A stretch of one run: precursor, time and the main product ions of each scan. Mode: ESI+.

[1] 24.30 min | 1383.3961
strong (>30%): 1334.0468 429.0999 355.0874
medium (5-30%): 1348.2903 1334.7474 1332.4963 1295.1544 504.1121 503.0152 445.1459 430.0446 356.0773 340.9871 281.1578

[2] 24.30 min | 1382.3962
strong (>30%): 1333.3503 1332.7251 429.1560 355.1731 341.1165
medium (5-30%): 1347.4259 1346.6866 1331.9849 1331.3499 651.2965 577.2064 503.1079 414.9363 281.1235

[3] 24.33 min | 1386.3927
strong (>30%): 1351.5492 1350.7721 1337.2861 1336.0798 431.1426 357.0244
medium (5-30%): 1335.0833 851.8647 504.9308 431.9825 430.1450 429.1909 356.2305 355.1476

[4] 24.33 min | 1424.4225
strong (>30%): 1336.7308 1249.0613
medium (5-30%): 1408.2325 1407.1285 1398.0708 1391.4424 1369.3076 1365.4711 1359.2329 1263.7988 1261.2341 1188.9568 1187.5931 891.2834

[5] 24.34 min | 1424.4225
strong (>30%): 1407.1527 1406.2291 1382.3228 1362.4191 1359.1260 1336.2122 1335.1162 1306.3075 1262.1661 1248.4430 1247.4645 1202.1572 1084.9703 845.5312

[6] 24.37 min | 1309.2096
strong (>30%): 1277.0719 1189.0400
medium (5-30%): 1293.1407 1276.1761 1188.1434 1115.0155 1100.9966
weak (<5%): 1292.5107 1277.8145 1203.1305 1100.1165 1026.9747

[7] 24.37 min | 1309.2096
strong (>30%): 1275.9227 1188.0105
medium (5-30%): 1292.0841 1187.0208 1114.1129 1099.9557
weak (<5%): 1291.2356 1202.0291 1098.9736 1026.0144

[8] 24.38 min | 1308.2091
strong (>30%): 1275.1177 1187.1145
medium (5-30%): 1291.2847 1290.6224 1113.2491 1099.0750
weak (<5%): 1275.9233 1201.0785 1025.0509

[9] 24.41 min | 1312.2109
strong (>30%): 1279.0789 1191.0604
medium (5-30%): 1294.9948 1278.0159 1190.1085 1116.8348 1103.0386
weak (<5%): 1205.1023 1189.0699 1102.0150 1029.0602

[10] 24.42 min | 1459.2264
strong (>30%): 1425.1145 1353.0958 1337.1633 1249.0865
medium (5-30%): 1427.0844 1424.0674 1411.0715 1352.1821 1336.2603 1323.0012 1322.2272 1248.0217 1235.0728 1161.1097

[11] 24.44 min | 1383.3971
strong (>30%): 1349.3621 1335.4205 1334.6660 1295.9972 430.2270 429.1164 355.1022
medium (5-30%): 1319.0944 1294.9341 577.2553 427.7715 372.8999 356.0411 341.9994

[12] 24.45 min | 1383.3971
strong (>30%): 1371.3091 1366.3291 1348.2454 1334.3640 1333.6504 1294.9764 1013.1311 651.2137 503.2473 429.1108 341.0313
medium (5-30%): 1324.9731 1062.7954 504.1718

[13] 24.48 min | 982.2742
strong (>30%): 359.0284 355.0701 343.0157 342.0182 341.0177 299.0617 282.0513 281.0511 225.0429 221.0843 149.0448 147.0656
medium (5-30%): 415.0367 357.0674

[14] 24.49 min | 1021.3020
strong (>30%): 992.5501 962.5642 961.6855 960.7698 936.5964 878.7463 851.8742 663.7077
medium (5-30%): 984.8492 963.8753 935.2791 923.4258 852.7899 712.6601

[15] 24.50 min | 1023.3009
strong (>30%): 1005.2226 978.6944 964.4080 962.7001 938.6945 937.8255 909.3594 879.7186 853.7789 852.8016 851.7695
medium (5-30%): 1005.8934 980.4025 792.6349

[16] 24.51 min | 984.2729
strong (>30%): 359.0289 357.0667 355.0692 343.0154 342.0173 341.0172 299.0612 283.0481 282.0510 281.0508 225.0426 221.0841 149.0447 147.0654

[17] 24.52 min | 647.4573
strong (>30%): 647.4587
medium (5-30%): 441.2922 347.1774
weak (<5%): 592.4001 591.3965 535.3351 479.2708 442.2952 403.2402 385.2296 348.1807 291.1145 189.1640 147.1170

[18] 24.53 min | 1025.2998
strong (>30%): 1010.8746 1009.0300 1006.9150 995.6407 989.1295 966.2460 939.6706 937.0665 909.8908 895.8586 837.8393 804.1519 746.8187 507.0710

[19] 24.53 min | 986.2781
strong (>30%): 357.0677 344.0158 343.0153 342.0179 341.0175 283.0484 282.0514 281.0511 225.0430 223.0810 222.0849 221.0844 149.0449 147.0657

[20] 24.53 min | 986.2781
strong (>30%): 507.1063 506.1262 505.1247 504.1589 433.0627 432.0569 431.0947 430.1216 429.0630 357.0684 343.0137 283.0388 282.0463 281.0671

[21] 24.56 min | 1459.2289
strong (>30%): 1425.0746 1337.0881
medium (5-30%): 1427.1104 1424.0363 1411.1234 1353.3458 1352.6779 1336.2438 1335.1815 1323.0338 1263.0677 1248.9948 1247.9547 1234.9691

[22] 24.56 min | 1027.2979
strong (>30%): 1025.7515 1005.7495 842.1406 753.7889 668.6216 567.1089 540.2019 461.0479 423.3994 338.2919 296.9971 259.9219 237.0780 176.2266

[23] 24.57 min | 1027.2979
strong (>30%): 1025.7544 978.3784
medium (5-30%): 1010.1353 996.1342 994.2866 991.6505 977.3036 971.4875 969.7274 967.6024 939.9924 939.1298 909.6511 852.8017

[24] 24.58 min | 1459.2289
strong (>30%): 1424.1355 1336.0393
medium (5-30%): 1426.2010 1423.2288 1410.1655 1409.1398 1351.9443 1335.3003 1322.0676 1262.0403 1248.0658 1246.9055 1233.9821 1160.0496

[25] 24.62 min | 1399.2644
strong (>30%): 1277.0229
medium (5-30%): 1365.2245 1351.1907 1293.0067 1275.3954 1263.1366 1189.1460 1175.1075 1115.1141 1101.0662
weak (<5%): 1367.4182 1291.6073 1262.3053 1188.2098

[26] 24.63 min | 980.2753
strong (>30%): 415.0368 359.0284 355.0699 342.0182 341.0176 299.0617 281.0510 225.0430 221.0843 149.0448 147.0655
medium (5-30%): 356.0702 282.0516 207.0324

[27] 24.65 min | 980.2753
strong (>30%): 415.0366 359.0284 355.0700 341.0176 299.0617 281.0510 225.0429 221.0843 149.0448
medium (5-30%): 429.0882 285.0095 266.9990 207.0323 147.0656

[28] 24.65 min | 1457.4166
strong (>30%): 1423.2278 1409.4396 1408.7301 1407.6399 1335.0988 503.1143 429.1592 355.1592
medium (5-30%): 1351.3679 1321.0223 1247.1008 430.2084 341.1558 325.1214

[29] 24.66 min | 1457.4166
strong (>30%): 1422.2949 1408.3339 1407.4215 430.0368 429.1107 355.1234
medium (5-30%): 1406.2437 504.1071 503.1227 371.2094 356.1667 342.0223 341.0536 325.1112

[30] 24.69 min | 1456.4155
strong (>30%): 1421.3912 1407.4226 1406.5315 503.0907 429.0687 355.1933
medium (5-30%): 1420.4124 1405.4008 1391.0956 577.2256 445.1696 341.0781 327.1402 325.0813

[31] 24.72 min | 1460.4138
strong (>30%): 1425.2644 1411.5353 1410.7734 1353.3346 1337.1241 429.2434
medium (5-30%): 1443.2208 1424.6542 1352.6199 1336.3478 1322.9884 504.2039 503.3409 356.1786

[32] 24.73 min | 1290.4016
strong (>30%): 1282.4100 1275.2341 1273.8040 1272.9513 1237.8862 1230.9551 1203.1956 1113.2203 1099.0116 1041.0868 978.7006 929.3693 902.7006 896.8180

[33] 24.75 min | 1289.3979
strong (>30%): 1278.8035 1272.7002 1256.0863 1255.0569 1252.8976 1231.6833 1159.2117 1152.1455 1128.1829 1114.1665 1089.6416 1079.2565 801.2890 654.7764

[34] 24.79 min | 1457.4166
strong (>30%): 1409.1581 1351.1533 1334.9718
medium (5-30%): 1423.2939 1421.5731 1408.1307 1335.6914 1261.0380 1246.9523 505.0059 504.1368 431.0473 429.0130 355.1996

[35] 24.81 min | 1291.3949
strong (>30%): 1204.9542 1188.8678 446.1205 445.0338 430.2664 429.1078 372.1049 371.1840 355.1350 341.0736
medium (5-30%): 1277.1906 1276.1879 1081.9353 324.9456

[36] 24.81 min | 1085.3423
strong (>30%): 943.4893 355.2632 237.0773 217.1034
medium (5-30%): 855.4632 733.4712 664.9473 438.2841 397.9113 379.6627 144.1453 142.8440 129.0362 118.9544

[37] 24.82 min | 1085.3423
strong (>30%): 311.1825 238.1561 236.9762
medium (5-30%): 1054.4373 998.0325 832.6592 683.3739 609.2171 533.2576 371.1296 357.0629 355.2101 267.0857 239.1492

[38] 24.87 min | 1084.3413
strong (>30%): 883.9302 799.7693 621.3068 595.2672 400.3388 264.2682 161.0666 121.0097 120.8811 110.0883 93.9281

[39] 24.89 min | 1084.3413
strong (>30%): 1066.6738 1065.8483 1024.6969 1023.8898 831.5189 697.5486 354.9332 237.0708
medium (5-30%): 1074.8864 1041.7354 1026.7769 607.2616 445.1228 311.1599

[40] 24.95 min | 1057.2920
strong (>30%): 505.2114 504.0956 431.1267 430.0861 429.1095 357.0613 356.0965 355.0750 281.0582
medium (5-30%): 1040.3687 506.2241 503.0930 283.0358 282.0650

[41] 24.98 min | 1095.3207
strong (>30%): 1077.6979 1075.9550 1072.6172 1068.5955 1052.8743 813.6833
medium (5-30%): 1070.6173 1061.5243 1055.9579 1047.4900 1046.8712 1045.5674 1035.1888 982.8688

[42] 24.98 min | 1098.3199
strong (>30%): 1085.7921 1081.5114 1080.0341 1079.3889 1075.8990 1074.9806 1057.7638 1049.6671 857.9324
medium (5-30%): 1095.6619 1071.5037 1009.7437 1000.5076

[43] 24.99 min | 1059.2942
strong (>30%): 1042.1887 506.0710 505.1493 432.0806 431.1302 430.0689 358.0684 357.0559 356.0836 355.0537 283.0388 282.0377 281.0592
medium (5-30%): 504.0981

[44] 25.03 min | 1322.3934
strong (>30%): 1274.3347 1273.7084
medium (5-30%): 1272.4229 1052.2659 1051.3857
weak (<5%): 978.2523

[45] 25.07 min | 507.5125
strong (>30%): 453.4436
medium (5-30%): 433.4220
weak (<5%): 454.1289 435.4172 417.4198 415.4250

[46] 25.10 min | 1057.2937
strong (>30%): 505.0918 431.0753 430.0622 429.1591 357.0674 356.0871 355.0861 283.0821 281.0646
medium (5-30%): 1040.4470 504.1628 503.2350 358.1937 282.1055

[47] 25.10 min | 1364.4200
strong (>30%): 1326.7928 1312.6123 1311.7350 1306.6857 1302.1176 1267.7428 1261.7743 1261.0911 1163.0366 1108.7560
medium (5-30%): 1347.0743 1338.8734 1277.2834 1275.9703

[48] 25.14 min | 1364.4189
strong (>30%): 1346.9169 1346.0940 1320.9492 1315.2959 1303.9327 1280.5608 1279.4417 1268.0823 1135.8606 973.9847
medium (5-30%): 1318.6803 1307.1990 1278.6543 457.4740

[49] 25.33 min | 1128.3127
strong (>30%): 359.0277 355.0697 341.0173 281.0508 225.0428 221.0844 149.0446
medium (5-30%): 415.0384 400.9845 299.0616 285.0090 266.9988 239.0944 207.0319

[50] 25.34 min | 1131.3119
strong (>30%): 432.1049 431.0447 430.0479 429.0502 357.0140 356.0238 354.9925 340.9357 281.0129
medium (5-30%): 1114.2510 505.0992 504.0936 342.9793 342.0019

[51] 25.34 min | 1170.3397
strong (>30%): 1153.8909 1152.9885 1131.7064
medium (5-30%): 1158.7908 1157.7684 1134.8947 1130.7670 1126.6858 1114.5309 1102.7147 1086.6156 1039.4210 953.9866 785.9102

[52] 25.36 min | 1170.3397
strong (>30%): 1162.7061 1154.2002 1152.8472 1135.8314 1126.9060 1120.5757 1113.1254
medium (5-30%): 1130.7433 1118.5756 1113.9423 1111.1887 1109.7048 914.0593 888.1014

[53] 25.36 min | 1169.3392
strong (>30%): 1151.0992 1148.8654 1147.2863 1138.5399 1136.5439 1135.6174 1133.9054 1115.8860 1112.6482 1069.1573 883.3300
medium (5-30%): 1118.6364

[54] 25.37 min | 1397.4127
strong (>30%): 237.0792
medium (5-30%): 239.0756 238.0796 223.0638 207.0686 163.0603
weak (<5%): 1042.4647 848.8873 311.0999 281.0513 240.2019 225.0428 224.0650 207.0321

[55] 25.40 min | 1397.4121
strong (>30%): 1348.3481 1347.5620
medium (5-30%): 1346.7162 1126.2996 1125.3982
weak (<5%): 1334.3090 1052.3105 1051.2118 904.3214

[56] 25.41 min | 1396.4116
strong (>30%): 1347.3917 1346.5817
medium (5-30%): 1125.3860 1051.3112
weak (<5%): 1345.2343 1124.7642 903.3069

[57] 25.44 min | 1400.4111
strong (>30%): 1351.2560 1350.4155
medium (5-30%): 1349.5624 1129.3060
weak (<5%): 1128.3174 1127.3768 1055.3667

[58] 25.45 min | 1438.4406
strong (>30%): 1422.0400 1404.5616 1403.5798 1391.8422 1390.8850 1386.2504 1373.1985 1372.3407 1371.0889 1354.7356 1351.2656 1348.2200 1211.1786 309.0941

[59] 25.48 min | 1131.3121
strong (>30%): 1114.3204 504.2076 432.1068 431.0910 430.0523 429.1588 357.0461 356.0198 355.0599 343.0752 342.0654 340.9919 281.9856 281.0182

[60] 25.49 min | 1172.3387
strong (>30%): 1154.7404 1153.9752 1133.4491 1130.5742
medium (5-30%): 1158.7693 1141.6404 1140.6422 1122.9003 1121.6299 1115.7578 1112.1418 1104.0143 918.6738 517.2747

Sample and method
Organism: Homo sapiens
Run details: extract: modified Folch chloroform/methanol; material: plasma; method: LC-MS positive mode, Orbitrap Velos, CSH column
Study: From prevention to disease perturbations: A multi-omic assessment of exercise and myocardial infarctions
